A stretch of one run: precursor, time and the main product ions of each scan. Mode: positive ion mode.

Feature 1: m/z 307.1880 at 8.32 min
201.088 | 631
210.005 | 1346
211.965 | 1354
229.921 | 552
239.962 | 1700
244.944 | 581
257.918 | 3186
259.913 | 764
272.941 | 1876
287.965 | 1503
305.171 | 807
307.188 | 10000

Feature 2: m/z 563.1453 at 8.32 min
181.086 | 9292
182.090 | 652
232.098 | 1247
267.990 | 508
279.156 | 865
295.990 | 656
300.029 | 1390
307.189 | 1993
363.041 | 6743
364.044 | 1190
365.038 | 665
563.144 | 10000

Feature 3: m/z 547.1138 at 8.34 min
406.108 | 223
406.164 | 252
421.096 | 247
434.158 | 3213
435.163 | 845
437.089 | 393
439.144 | 348
451.109 | 269
453.122 | 260
467.138 | 10000
468.141 | 2290
469.139 | 637
485.094 | 1065
486.098 | 279
500.118 | 1337
501.121 | 345
547.112 | 7944

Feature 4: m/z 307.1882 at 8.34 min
201.089 | 602
210.005 | 1329
211.965 | 1395
226.953 | 699
229.922 | 637
239.961 | 1871
240.968 | 599
244.947 | 389
257.918 | 3611
258.920 | 489
259.912 | 656
272.941 | 2314
287.965 | 1536
307.188 | 10000

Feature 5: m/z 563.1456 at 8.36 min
89.059 | 315
120.080 | 218
133.086 | 208
181.086 | 10000
182.089 | 858
200.071 | 257
201.080 | 368
232.096 | 1437
267.993 | 280
277.138 | 296
279.156 | 2896
280.160 | 415
295.987 | 956
300.029 | 1942
301.032 | 300
305.173 | 252
307.188 | 4211
308.191 | 778
313.997 | 278
315.036 | 397
332.994 | 575
348.016 | 356
363.040 | 8506
364.043 | 1488
365.038 | 723
531.122 | 684
533.097 | 214
563.145 | 1799

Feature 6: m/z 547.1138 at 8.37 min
406.162 | 196
421.096 | 268
434.159 | 3252
435.161 | 799
437.092 | 349
439.143 | 348
449.130 | 202
451.110 | 274
452.113 | 227
453.122 | 270
467.138 | 9531
468.142 | 2406
469.140 | 584
485.096 | 1056
486.098 | 259
500.118 | 1627
501.121 | 376
547.113 | 10000

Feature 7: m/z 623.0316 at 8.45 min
125.991 | 921
267.941 | 684
274.932 | 730
289.944 | 1616
291.938 | 788
309.952 | 727
311.946 | 811
331.954 | 2343
351.960 | 1415
352.946 | 752
353.955 | 990
373.964 | 654
393.971 | 3949
413.978 | 2065
415.973 | 1659
455.989 | 1930
475.994 | 2622
477.989 | 3075
540.007 | 6821
541.010 | 1193
558.019 | 3266
623.030 | 10000

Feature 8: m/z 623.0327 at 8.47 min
125.992 | 934
269.937 | 1386
289.945 | 1261
290.927 | 717
291.941 | 814
329.956 | 749
331.953 | 2631
333.948 | 760
351.964 | 1602
373.966 | 826
393.971 | 3323
395.964 | 683
413.978 | 2045
415.971 | 2089
455.988 | 2283
475.994 | 2710
477.991 | 3466
540.007 | 6669
558.019 | 2659
623.032 | 10000

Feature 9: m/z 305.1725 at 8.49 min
211.965 | 339
257.917 | 505
272.942 | 499
305.172 | 10000

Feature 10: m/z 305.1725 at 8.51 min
305.173 | 10000

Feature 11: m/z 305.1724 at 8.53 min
305.172 | 10000

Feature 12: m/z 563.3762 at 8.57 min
181.086 | 488
279.157 | 785
305.175 | 664
307.190 | 1049
563.376 | 10000

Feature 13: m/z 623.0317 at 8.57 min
125.991 | 918
269.938 | 966
289.944 | 1609
290.929 | 1189
331.955 | 2049
351.959 | 1220
353.957 | 1173
373.963 | 792
393.970 | 3554
395.968 | 977
413.977 | 2316
415.973 | 1650
455.987 | 2641
475.994 | 2624
477.989 | 4355
540.007 | 7027
541.010 | 1053
558.016 | 2766
623.032 | 10000

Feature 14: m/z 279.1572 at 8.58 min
81.069 | 652
149.023 | 894
260.108 | 1364
277.218 | 1077
279.157 | 10000

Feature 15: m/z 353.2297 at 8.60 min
84.080 | 331
335.220 | 435
351.215 | 1724
353.230 | 10000

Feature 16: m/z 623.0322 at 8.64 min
125.993 | 1141
269.937 | 1346
279.159 | 876
287.947 | 972
289.943 | 1753
290.929 | 1194
291.939 | 982
311.948 | 740
329.958 | 835
331.953 | 2785
351.960 | 1766
373.963 | 948
393.969 | 3800
395.967 | 1027
413.978 | 2238
415.973 | 1783
455.988 | 2993
457.981 | 846
475.995 | 3199
477.988 | 4526
540.006 | 6875
541.008 | 1637
558.018 | 2698
623.032 | 10000

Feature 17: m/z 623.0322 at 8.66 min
125.991 | 1361
248.980 | 717
269.936 | 994
279.158 | 917
287.947 | 746
289.944 | 1474
290.928 | 727
291.938 | 918
311.950 | 821
329.959 | 786
331.953 | 2290
333.950 | 1029
351.961 | 1548
371.969 | 912
393.971 | 3557
395.967 | 728
413.976 | 2593
415.975 | 2021
455.988 | 2237
475.994 | 2820
477.990 | 4068
540.006 | 8026
541.011 | 991
558.016 | 2290
623.032 | 10000

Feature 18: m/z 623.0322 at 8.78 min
125.992 | 1307
267.942 | 845
269.938 | 841
287.948 | 791
289.945 | 1788
290.927 | 1015
291.938 | 774
309.952 | 874
331.955 | 2456
351.959 | 1734
353.956 | 968
393.971 | 4231
413.977 | 1919
415.973 | 2352
455.988 | 2634
475.994 | 2538
477.990 | 4539
540.006 | 7696
541.008 | 901
558.015 | 2829
623.031 | 10000

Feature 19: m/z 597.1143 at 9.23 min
76.075 | 10000
117.090 | 1201
168.011 | 4431
186.022 | 2659
219.059 | 1592
305.172 | 1239
308.016 | 3347
320.052 | 732
326.027 | 4287
327.028 | 945
348.047 | 2179
358.012 | 782
359.014 | 850
366.057 | 2450
378.028 | 1053
550.575 | 1448
559.086 | 747
559.580 | 3430
560.080 | 2145
560.579 | 1410
568.092 | 1064
579.105 | 981
579.608 | 786
581.100 | 773
588.109 | 3394
588.610 | 1959
589.109 | 1659
597.113 | 5923

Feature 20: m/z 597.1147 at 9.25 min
76.075 | 10000
117.091 | 1071
168.011 | 4138
186.022 | 2708
219.059 | 1555
305.173 | 1026
308.016 | 3115
320.055 | 1046
326.027 | 4382
327.029 | 928
348.048 | 1804
358.012 | 902
366.059 | 2446
378.028 | 894
530.558 | 900
550.577 | 1548
551.077 | 947
559.087 | 1000
559.581 | 4067
560.084 | 2159
560.581 | 1539
561.078 | 663
568.094 | 1118
579.101 | 825
588.109 | 2808
588.610 | 1833
589.107 | 1519
597.114 | 5146

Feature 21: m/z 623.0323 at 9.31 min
125.992 | 398
269.937 | 330
289.943 | 432
290.928 | 407
331.953 | 643
351.958 | 669
393.970 | 1248
413.976 | 705
415.972 | 515
455.988 | 981
457.983 | 306
475.992 | 891
477.990 | 1279
540.006 | 2397
558.017 | 725
621.418 | 10000
623.031 | 3427

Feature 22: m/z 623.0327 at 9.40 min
125.991 | 1474
248.979 | 771
269.936 | 845
274.932 | 821
287.946 | 768
289.943 | 1667
291.940 | 765
329.956 | 775
331.953 | 1738
351.960 | 1573
353.955 | 982
373.963 | 1307
393.971 | 4265
395.968 | 1431
413.977 | 2877
415.971 | 1643
455.987 | 1942
457.981 | 982
475.994 | 3426
477.990 | 3391
540.007 | 6886
558.016 | 3224
621.416 | 5223
623.031 | 10000

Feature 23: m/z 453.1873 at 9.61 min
237.146 | 1637
453.187 | 10000

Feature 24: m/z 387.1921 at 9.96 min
71.048 | 438
83.048 | 1030
101.059 | 421
147.117 | 517
175.015 | 10000
176.019 | 652
193.026 | 418
227.047 | 605
231.079 | 592
275.068 | 568
331.130 | 4656
332.134 | 806
387.193 | 3948

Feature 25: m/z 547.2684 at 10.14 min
119.085 | 10000
120.088 | 1110
133.065 | 3611
279.122 | 738
547.269 | 487

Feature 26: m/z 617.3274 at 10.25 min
540.009 | 621
617.329 | 10000

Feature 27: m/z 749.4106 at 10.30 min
333.205 | 668
335.220 | 4463
336.223 | 781
337.232 | 374
437.193 | 4009
438.200 | 660
749.406 | 10000

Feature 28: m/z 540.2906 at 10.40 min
105.070 | 1522
121.064 | 659
189.122 | 555
540.289 | 10000

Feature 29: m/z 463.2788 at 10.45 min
74.059 | 1804
147.077 | 1183
351.227 | 1979
377.238 | 1705
395.252 | 10000
422.262 | 1329
463.281 | 5415

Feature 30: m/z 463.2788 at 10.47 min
74.058 | 1613
147.076 | 2180
351.225 | 2202
395.253 | 10000
463.280 | 6597

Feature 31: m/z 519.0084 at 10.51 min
171.030 | 422
199.025 | 2458
200.028 | 352
211.996 | 1274
213.003 | 645
227.020 | 1609
245.983 | 980
261.008 | 10000
262.009 | 989
263.003 | 823
331.013 | 367
409.980 | 997
452.994 | 450
471.004 | 1112

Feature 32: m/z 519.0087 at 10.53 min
199.025 | 3252
211.997 | 1304
213.003 | 361
214.012 | 351
227.020 | 2284
245.984 | 955
261.008 | 10000
262.011 | 1115
263.005 | 845
378.004 | 259
390.979 | 323
409.977 | 873
425.002 | 270
452.996 | 478
471.005 | 1139

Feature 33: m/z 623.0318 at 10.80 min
125.991 | 1546
269.938 | 1981
287.947 | 864
289.943 | 1552
290.926 | 1069
311.949 | 1044
329.960 | 1119
331.955 | 2398
333.949 | 1434
351.962 | 2316
393.972 | 4439
413.976 | 2633
415.972 | 1895
455.987 | 2797
457.985 | 1512
475.994 | 3074
477.989 | 4496
540.007 | 7693
558.017 | 3711
623.032 | 10000

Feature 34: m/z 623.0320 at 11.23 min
125.991 | 1164
269.936 | 890
274.933 | 1051
287.949 | 805
289.944 | 1573
290.927 | 1011
331.955 | 2742
349.963 | 854
351.960 | 1939
393.972 | 3229
413.978 | 2089
415.974 | 1906
455.990 | 2355
475.993 | 2427
477.989 | 3880
540.007 | 7673
541.009 | 1209
558.019 | 2402
623.034 | 10000

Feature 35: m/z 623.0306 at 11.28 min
125.993 | 1080
269.937 | 1438
274.932 | 985
289.944 | 1713
290.927 | 1111
291.940 | 1050
331.955 | 2284
351.961 | 1729
353.956 | 1210
393.970 | 3313
413.978 | 2781
415.972 | 2696
455.989 | 3082
475.995 | 3128
477.991 | 4291
540.008 | 8734
558.017 | 2659
623.031 | 10000

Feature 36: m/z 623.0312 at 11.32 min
125.992 | 1635
245.936 | 847
269.935 | 1324
289.947 | 1269
290.927 | 1188
331.955 | 2293
351.959 | 1424
393.971 | 4167
413.978 | 2424
415.973 | 1840
455.991 | 2756
475.994 | 3456
477.989 | 4156
540.008 | 7487
558.016 | 2934
623.032 | 10000

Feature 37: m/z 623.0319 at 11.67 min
125.992 | 1390
267.940 | 1144
269.937 | 1458
289.943 | 1820
291.938 | 1566
331.954 | 2134
351.960 | 2205
393.970 | 3993
413.976 | 2577
415.975 | 2124
455.987 | 2640
475.993 | 2711
477.990 | 4807
540.006 | 7811
541.007 | 1413
558.018 | 3331
623.032 | 10000

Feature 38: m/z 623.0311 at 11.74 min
125.991 | 1240
289.943 | 1579
290.927 | 1418
331.953 | 2260
351.961 | 2020
353.957 | 1570
393.970 | 3326
413.978 | 1968
415.972 | 1653
455.986 | 3577
475.991 | 2730
477.989 | 3515
540.005 | 7806
558.016 | 2959
623.029 | 10000

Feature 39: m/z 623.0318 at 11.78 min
186.963 | 934
269.937 | 1124
289.942 | 1401
290.926 | 1255
291.938 | 1502
329.958 | 1340
331.954 | 2530
351.960 | 1632
353.957 | 907
393.969 | 4506
413.975 | 2669
415.971 | 1943
455.989 | 3349
475.994 | 3520
477.989 | 4263
540.006 | 7285
558.016 | 2998
623.030 | 10000

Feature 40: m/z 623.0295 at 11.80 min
125.990 | 1353
269.937 | 1674
274.933 | 831
289.944 | 2200
290.927 | 1368
291.941 | 1725
331.955 | 1799
351.960 | 1786
393.973 | 3584
413.976 | 3068
415.974 | 1859
455.986 | 3508
475.995 | 2785
477.989 | 3912
540.006 | 7666
558.015 | 2897
623.032 | 10000

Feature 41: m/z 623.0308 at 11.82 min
125.990 | 1179
269.936 | 870
274.931 | 693
289.943 | 1031
331.953 | 2379
333.950 | 805
351.960 | 1468
393.970 | 3070
413.977 | 2275
415.972 | 1970
455.989 | 2253
475.995 | 2256
477.989 | 3010
540.005 | 6342
541.008 | 1088
558.016 | 2543
623.032 | 10000

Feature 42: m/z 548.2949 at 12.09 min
89.059 | 612
105.069 | 2441
133.085 | 512
548.295 | 10000

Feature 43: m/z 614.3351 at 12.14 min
89.059 | 442
105.069 | 1207
133.085 | 259
614.333 | 10000

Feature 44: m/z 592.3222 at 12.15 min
89.060 | 392
105.069 | 1820
133.085 | 406
592.319 | 10000

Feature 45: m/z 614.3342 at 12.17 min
89.059 | 298
105.069 | 1644
612.357 | 362
614.332 | 10000

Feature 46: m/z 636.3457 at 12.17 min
89.058 | 355
105.069 | 1030
636.347 | 10000

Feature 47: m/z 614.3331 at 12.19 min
105.069 | 1416
614.335 | 10000

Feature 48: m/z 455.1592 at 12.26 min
117.090 | 495
119.085 | 608
455.159 | 10000

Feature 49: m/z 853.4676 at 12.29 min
419.183 | 1259
420.187 | 385
455.160 | 185
853.469 | 10000

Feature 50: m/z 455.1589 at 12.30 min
85.028 | 287
107.085 | 524
119.085 | 948
135.079 | 572
455.159 | 10000

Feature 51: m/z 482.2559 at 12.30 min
105.069 | 2898
106.072 | 497
133.086 | 297
310.237 | 525
482.255 | 10000

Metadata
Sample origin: Burkholderia cenocepacia
Acquired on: impact II
Sample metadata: medium: synthetic CF sputum medium (SCFM2); genotype: wild type; method: positive mode, impact II; strain: J2315
Data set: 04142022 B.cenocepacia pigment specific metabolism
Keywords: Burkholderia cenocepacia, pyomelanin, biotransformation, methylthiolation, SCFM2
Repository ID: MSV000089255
